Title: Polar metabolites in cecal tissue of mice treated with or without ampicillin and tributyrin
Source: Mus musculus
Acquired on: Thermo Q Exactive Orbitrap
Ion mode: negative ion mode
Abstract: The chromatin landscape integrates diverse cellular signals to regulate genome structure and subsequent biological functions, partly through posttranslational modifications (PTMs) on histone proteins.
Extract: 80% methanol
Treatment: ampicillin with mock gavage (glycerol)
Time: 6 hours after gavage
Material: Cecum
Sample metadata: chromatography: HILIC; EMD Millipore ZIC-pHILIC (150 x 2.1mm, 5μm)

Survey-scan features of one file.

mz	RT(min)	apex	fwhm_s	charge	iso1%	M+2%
468.130	15.48	1.1e5	15	-	-	-
811.249	15.48	7.5e4	16	-	-	-
543.117	15.48	6.1e4	13	-	-	-
308.099	15.50	1.8e5	16	-	-	-
130.023	15.50	1.4e5	49	-	-	-
215.033	15.50	8.4e4	11	-	-	-
280.104	15.50	6.9e4	13	-	-	-
125.900	15.50	4.6e4	9	-	-	-
525.035	15.51	4.1e5	18	1	25	5
690.216	15.51	1.4e5	14	-	-	-
771.242	15.51	1.2e5	13	1	33	-
515.143	15.51	1.1e5	22	1	21	-
707.207	15.51	1.0e5	16	-	-	-
664.232	15.51	8.5e4	11	-	-	-
474.147	15.51	8.3e4	13	1	15	-
732.234	15.51	7.4e4	13	1	33	-
784.274	15.51	6.1e4	11	1	24	-
71.014	15.53	3.2e5	33	1	4	-
148.033	15.53	1.9e5	47	-	-	-
192.023	15.53	1.8e5	60	-	-	-
88.012	15.53	5.8e4	50	-	-	-
124.040	15.53	5.8e4	28	-	-	-
355.067	15.53	4.6e4	18	-	-	-
628.177	15.54	3.9e5	16	1	25	8
810.247	15.54	2.3e5	18	-	-	-
703.176	15.54	1.8e5	20	1	30	12
601.141	15.54	1.0e5	18	1	25	-
539.139	15.54	9.9e4	16	-	-	-
832.229	15.54	9.3e4	18	1	38	11
617.156	15.54	8.3e4	20	1	35	-
513.127	15.54	7.1e4	16	1	16	-
748.220	15.54	6.7e4	16	-	-	-
446.098	15.54	5.8e4	14	-	-	-
717.186	15.54	4.6e4	14	1	23	-
812.271	15.54	4.4e4	11	-	-	-
713.200	15.57	3.4e5	16	1	26	12
749.218	15.57	2.6e5	16	1	30	11
641.210	15.57	1.9e5	13	1	24	6
528.162	15.57	1.6e5	24	-	-	-
721.186	15.57	1.4e5	18	-	-	-
607.136	15.57	1.0e5	18	1	18	-
819.267	15.57	7.7e4	13	1	32	-
699.221	15.57	7.7e4	14	1	23	-
702.179	15.57	5.6e4	18	-	-	-
674.155	15.57	5.6e4	14	-	-	-
557.081	15.57	4.8e4	20	1	22	-
317.055	15.59	2.5e5	16	1	11	-
193.050	15.59	1.4e5	20	-	-	-
200.056	15.59	1.2e5	16	-	-	-
133.027	15.59	1.0e5	14	-	-	-
264.073	15.59	9.5e4	18	-	-	-
290.099	15.59	8.6e4	16	-	-	-
243.099	15.59	7.4e4	14	-	-	-
658.182	15.60	1.2e5	14	1	36	-
573.148	15.60	1.0e5	14	1	18	-
768.240	15.60	7.1e4	16	1	29	-
821.226	15.60	7.1e4	14	1	29	-
605.118	15.60	6.5e4	27	1	21	-
831.263	15.60	5.8e4	13	1	26	-
459.174	15.60	4.8e4	16	-	-	-
114.020	15.62	4.3e5	11	1	5	-
130.051	15.62	4.0e5	13	-	-	-
327.093	15.62	1.1e5	18	-	-	-
58.030	15.62	5.6e4	7	-	-	-
131.981	15.62	5.3e4	9	-	-	-
213.052	15.62	5.0e4	13	-	-	-
92.048	15.62	4.8e4	16	-	-	-
218.031	15.62	4.6e4	35	-	-	-
563.183	15.63	4.7e5	20	-	-	-
517.178	15.63	2.5e5	18	1	20	7
777.177	15.63	1.3e5	14	1	30	11
620.138	15.63	1.2e5	13	1	20	-
592.156	15.63	1.2e5	18	1	28	-
774.190	15.63	9.8e4	14	1	30	15
605.194	15.63	9.4e4	13	1	22	-
791.220	15.63	5.3e4	11	-	-	-
494.096	15.63	5.2e4	22	1	20	-
128.010	15.65	3.7e5	50	-	-	-
487.100	15.66	3.1e5	15	1	16	5
777.209	15.66	3.1e5	11	1	25	8
678.211	15.66	2.5e5	11	1	29	9
804.219	15.66	9.2e4	14	1	35	-
73.002	15.68	1.6e5	37	-	-	-
217.036	15.68	1.1e5	15	1	12	-
287.050	15.68	8.4e4	13	-	-	-
294.083	15.68	6.7e4	16	-	-	-
127.999	15.68	5.1e4	43	-	-	-
175.038	15.68	5.0e4	13	-	-	-
189.041	15.68	4.9e4	29	-	-	-
564.187	15.69	1.1e5	20	1	28	-
798.253	15.69	4.6e4	16	1	38	-
106.041	15.71	3.6e5	13	-	-	-
59.014	15.71	1.9e5	22	-	-	-
300.049	15.71	1.7e5	28	1	14	-
226.036	15.71	1.4e5	15	-	-	-
107.036	15.71	1.3e5	11	-	-	-
304.044	15.74	2.2e5	11	1	11	-
118.051	15.74	2.1e5	43	-	-	-
177.040	15.74	1.7e5	54	-	-	-
156.030	15.74	9.2e4	17	-	-	-
